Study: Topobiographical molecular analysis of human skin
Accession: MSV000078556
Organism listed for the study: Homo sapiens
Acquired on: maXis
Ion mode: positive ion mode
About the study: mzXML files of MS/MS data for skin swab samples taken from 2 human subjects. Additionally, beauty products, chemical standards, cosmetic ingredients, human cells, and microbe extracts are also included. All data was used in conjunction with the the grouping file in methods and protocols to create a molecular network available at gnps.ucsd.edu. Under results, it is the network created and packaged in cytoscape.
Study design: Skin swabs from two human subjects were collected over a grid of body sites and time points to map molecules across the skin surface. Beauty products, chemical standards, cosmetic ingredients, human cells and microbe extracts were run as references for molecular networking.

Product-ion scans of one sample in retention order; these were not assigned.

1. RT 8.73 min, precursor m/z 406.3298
406.335 999
360.333 268
404.210 193
361.333 159
221.177 81
319.897 81
257.250 80
254.260 76
250.183 75
388.748 72
230.202 67
245.161 67
251.167 66
319.243 66
220.951 62
175.146 61
223.046 60
237.045 59
149.027 58
403.218 54
349.171 52
206.153 49
321.212 44
338.333 43
367.364 42
336.324 39

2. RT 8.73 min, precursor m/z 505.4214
503.315 999
343.228 764
207.106 749
459.313 565
485.390 507
360.327 500
208.117 492
214.996 485
209.114 477
503.236 463
395.230 455
354.150 448
427.360 448
201.127 441
434.528 441
502.393 433
414.859 426
484.487 419
487.388 419
490.367 419
279.200 411
255.921 397
333.166 397
449.241 397
502.447 389
503.843 389
317.220 367
437.881 367

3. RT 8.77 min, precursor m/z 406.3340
406.336 999
360.333 352
404.205 151
187.110 97
214.801 96
151.083 93
337.796 93
359.263 93
391.325 84
363.213 82
319.342 81
388.341 81
201.096 80
365.366 80
404.368 80
277.021 76
404.713 76
193.148 73
250.176 73
265.711 72
348.310 72
250.199 66
361.332 66
309.083 65
378.298 62
393.350 59
266.178 58
372.264 58

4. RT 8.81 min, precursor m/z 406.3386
406.335 999
360.329 256
221.179 169
361.330 97
239.055 87
358.313 77
341.318 76
350.283 75
138.058 72
129.089 69
230.208 68
404.717 68
172.121 65
227.131 65
191.158 62
250.183 62
404.210 62
302.136 61
404.359 61
156.142 60
317.291 60
320.235 60
202.950 58
163.939 54
283.283 53
403.254 52
117.108 51
332.157 51

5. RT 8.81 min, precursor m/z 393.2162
393.218 999
149.026 194
259.100 73
222.236 68
103.060 65
291.201 61
275.134 60
279.187 59
349.208 58
167.045 55
224.951 55
391.217 55
192.949 54
330.698 54
302.959 53
205.089 52
390.315 50
329.148 45
361.162 45
391.300 45
192.144 45
224.117 45
362.209 45
323.736 44
343.423 44
156.137 42
107.968 41
354.371 40

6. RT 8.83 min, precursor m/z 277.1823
277.183 999
259.117 188
197.871 152
220.877 152
125.136 140
275.121 127
154.973 123
98.967 121
257.106 114
275.212 110
203.106 104
121.025 102
275.180 95
103.961 93
233.154 91
261.896 87
181.086 51

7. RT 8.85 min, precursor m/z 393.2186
393.215 999
391.218 135
149.026 102
317.220 66
391.254 63
345.305 56
223.067 51
391.703 51
167.037 50
257.100 50
134.960 47
209.118 47
359.157 47
380.118 47
353.178 46
121.032 42
235.034 41
345.365 41
373.178 41
226.215 41
319.936 38
122.928 37
107.968 36
368.200 36
391.345 36
205.092 36
323.736 35
179.100 34

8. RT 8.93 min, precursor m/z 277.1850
277.183 999
275.169 130
149.022 110
223.150 91
127.039 90
220.183 90
275.221 87
235.233 84
139.161 82
264.093 82
259.116 79
219.184 78
222.014 78
256.067 77
237.186 75
275.117 74
93.891 69
183.105 69
153.058 66
156.947 66
185.790 65
233.157 65
181.963 63
255.320 62
96.128 59
254.060 51
263.230 51
270.823 40

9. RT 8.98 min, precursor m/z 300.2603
283.181 999
298.221 214
224.170 189
282.266 180
285.181 175
235.178 166
245.155 158
284.912 158
183.142 146
285.134 144
298.355 144
285.278 138
239.237 135
181.201 127
162.914 121
267.169 118
298.303 115
183.008 104
290.997 101
240.244 96
280.235 96
239.166 90
255.034 87
194.849 84
254.891 84

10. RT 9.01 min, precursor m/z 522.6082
522.604 999
280.158 172
295.124 161
479.252 157
520.348 157
263.147 146
329.000 144
473.773 142
519.345 140
112.128 138
224.075 138
336.915 135
386.864 135
482.904 133
207.105 131
520.466 131
282.069 125
373.182 125
519.255 125
225.104 122
274.142 122
424.217 122
437.240 122
268.034 118
447.266 118
520.833 118
363.266 116
419.250 116

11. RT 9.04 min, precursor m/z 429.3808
427.305 999
165.095 995
338.350 718
429.376 575
233.224 444
384.358 424
261.134 297
219.151 293
283.293 293
300.248 278
163.120 270
107.968 251
161.106 251
224.251 251
207.102 247
266.088 247
240.234 231
288.107 231
311.301 228
415.262 228
426.719 228
427.237 224
395.380 220
111.124 216
123.082 216
319.929 216
190.913 212
281.929 212

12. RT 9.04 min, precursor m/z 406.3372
406.335 999
360.327 609
361.338 239
326.850 141
401.164 137
147.122 131
257.154 131
404.205 129
173.161 125
339.216 122
224.063 114
250.192 114
179.095 112
159.183 106
168.922 106
358.939 106
182.228 102
283.263 102
404.701 102
321.218 98
222.186 96
251.038 96
164.112 95
309.209 95
236.158 91
367.052 91
404.401 91
321.097 87

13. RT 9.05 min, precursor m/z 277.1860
277.184 999
259.118 147
170.905 144
144.933 140
219.181 136
254.062 132
275.110 122
212.171 114
220.174 112
260.119 111
263.240 111
149.022 107
186.061 105
143.886 101
255.066 101
138.865 95
149.100 93
187.159 87
199.238 87
228.034 76
275.184 39

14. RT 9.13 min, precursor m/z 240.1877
195.126 999
173.083 619
202.027 547
123.045 539
159.965 516
196.125 507
223.959 500
143.069 491
113.063 460
129.062 452
178.999 452
133.091 436
238.124 436
238.259 404
199.177 396
103.920 380
224.111 373
177.118 349
220.919 349
151.098 309
221.117 309
158.978 270
173.866 270
114.974 214
238.207 198
183.078 166

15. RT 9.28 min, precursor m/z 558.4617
558.460 999
556.443 469
336.339 151
556.874 146
393.334 142
539.412 140
548.895 140
94.066 138
173.086 138
195.108 138
277.180 138
419.731 134
551.414 131
201.118 129
121.067 127
371.170 127
413.294 127
142.945 123
556.317 123
284.271 121
543.280 121
555.420 121
221.158 118
255.237 118
309.205 118
453.326 118
207.036 116
410.084 116

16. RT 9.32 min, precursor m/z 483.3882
481.272 999
483.389 787
441.383 660
467.359 459
207.106 400
383.301 366
481.554 322
480.558 304
124.095 260
141.058 260
165.094 253
231.126 243
257.160 243
255.164 233
147.084 229
210.110 226
109.107 222
445.299 219
188.096 215
481.329 215
230.136 212
273.263 205
432.321 205
173.078 202
442.370 202
456.857 202
465.133 202
213.197 195

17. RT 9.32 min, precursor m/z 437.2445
437.244 999
435.244 176
435.355 146
435.319 125
161.144 119
396.437 109
215.092 106
398.328 106
367.162 104
286.856 99
269.064 98
354.847 96
228.272 93
161.096 91
255.145 91
199.008 90
229.042 88
229.913 88
302.060 88
435.130 88
361.283 86
414.320 86
350.268 83
419.242 83
173.083 81
325.022 80
336.200 80
435.273 80

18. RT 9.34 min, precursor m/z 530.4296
530.426 999
207.105 286
111.121 157
190.101 143
250.122 132
469.371 128
247.134 126
147.082 125
165.095 123
528.414 116
527.388 103
166.095 98
349.680 93
471.391 93
131.084 88
372.072 87
279.283 86
245.121 84
289.131 84
472.410 82
110.109 81
209.112 81
249.116 81
249.153 81
107.968 79
237.122 78
170.051 77
306.212 75

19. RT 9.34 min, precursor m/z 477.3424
477.345 999
475.107 223
475.340 190
461.840 117
407.049 114
474.102 112
475.297 112
109.105 110
303.174 110
289.229 107
457.256 104
475.411 104
393.208 100
166.098 97
390.299 97
287.756 95
369.235 95
389.199 93
267.068 91
187.150 88
225.808 88
340.015 88
474.397 88
475.155 88
177.115 83
239.206 83
326.023 83
201.169 79

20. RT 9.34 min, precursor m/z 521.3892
521.389 999
477.344 362
298.354 205
471.393 205
334.252 177
442.383 172
478.345 170
518.313 170
270.319 156
481.829 151
450.371 146
481.768 146
121.106 144
221.179 142
190.101 139
241.102 139
477.278 139
492.717 139
455.035 137
456.181 137
519.355 135
355.289 132
321.243 130
375.872 128
303.143 125
276.161 123
205.129 121
271.117 121

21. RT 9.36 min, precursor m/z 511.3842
511.383 999
471.113 253
473.114 158
509.265 135
509.206 132
508.432 116
265.258 98
347.260 96
481.820 96
403.410 91
182.089 88
465.360 88
166.095 85
457.371 85
474.129 85
509.561 84
91.886 82
133.102 82
154.088 82
223.213 81
249.120 81
497.400 81
243.119 80
137.062 78
401.227 78
455.391 78
470.355 78
345.047 77

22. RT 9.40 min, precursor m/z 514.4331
511.382 999
512.384 962
514.437 445
475.321 242
471.118 232
473.115 230
477.348 223
359.161 208
267.020 180
418.745 173
137.157 166
419.034 163
475.456 163
511.516 161
295.787 156
399.389 153
228.179 151
280.052 151
351.718 151
440.189 151
455.358 151
279.157 148
511.273 148
257.097 146
259.212 146
512.547 146
207.105 143
234.136 143

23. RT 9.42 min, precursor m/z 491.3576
491.357 999
489.336 179
207.108 172
447.379 98
235.138 96
453.343 89
410.237 87
149.095 84
263.134 83
432.441 82
127.151 80
361.188 80
208.108 79
440.189 78
273.191 76
477.334 75
165.098 73
207.031 73
218.869 73
137.136 70
151.078 70
397.000 70
489.170 70
167.076 69
171.074 67
168.165 66
428.265 66
468.364 65

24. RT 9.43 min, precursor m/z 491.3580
491.358 999
489.338 208
488.339 122
327.206 101
464.245 93
471.358 91
488.383 91
177.112 90
489.431 88
290.797 87
239.175 86
472.186 86
321.175 83
489.379 83
213.026 82
162.906 79
484.085 77
351.077 74
413.376 73
448.392 70
151.078 69
207.111 69
236.987 69
425.057 67
455.247 67
265.254 66
329.881 66
402.244 66

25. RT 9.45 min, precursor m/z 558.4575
558.458 999
555.424 110
347.189 93
519.790 85
145.969 83
237.113 83
515.270 83
395.349 82
498.176 80
193.088 79
296.345 79
446.412 79
427.356 78
472.134 78
223.210 76
444.383 75
420.889 74
243.116 72
263.131 72
123.042 71
555.399 71
394.214 69
518.322 69
349.770 68
365.719 68
412.492 67
300.261 65
373.862 65

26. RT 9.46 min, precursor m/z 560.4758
558.461 999
560.478 782
557.454 69
558.889 69
139.154 55
483.380 53
446.253 52
493.155 52
277.167 51
349.204 51
477.330 50
173.085 47
290.828 47
249.123 46
384.341 46
491.350 46
250.116 45
284.942 45
478.325 45
521.274 45
164.086 44
108.083 44
207.105 44
288.202 44
365.149 44
406.331 44
461.378 44
518.852 44

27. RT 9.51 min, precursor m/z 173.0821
173.082 999
171.104 168
91.125 150
171.068 92
97.102 83
78.057 82
118.971 70

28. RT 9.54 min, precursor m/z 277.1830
277.182 999
246.118 152
254.067 135
259.116 133
234.166 127
261.140 125
170.954 117
195.897 114
149.034 110
275.118 110
153.989 108
201.048 100
232.131 100
274.175 100
261.906 90
256.058 87
275.151 85
263.085 69
261.751 48

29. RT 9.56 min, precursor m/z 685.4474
685.449 999
173.081 279
538.418 143
537.397 142
535.383 128
683.563 124
449.287 116
384.142 113
623.082 111
227.137 104
442.333 101
172.069 99
656.566 99
281.072 98
354.352 98
213.203 96
515.459 96
536.372 95
274.158 92
220.130 90
272.192 90
521.265 88
682.436 88
285.251 87
140.089 85
683.433 85
174.089 84
191.108 84

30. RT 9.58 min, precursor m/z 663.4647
663.461 999
327.081 498
383.146 465
607.398 457
252.054 429
491.357 266
661.450 261
608.404 196
215.954 175
581.422 175
316.795 170
609.248 168
125.138 165
172.897 165
495.279 165
659.903 163
440.206 152
348.027 147
147.120 145
406.331 139
608.733 139
589.416 137
195.113 134
614.646 134
369.185 132
186.055 129
251.051 129
484.093 129
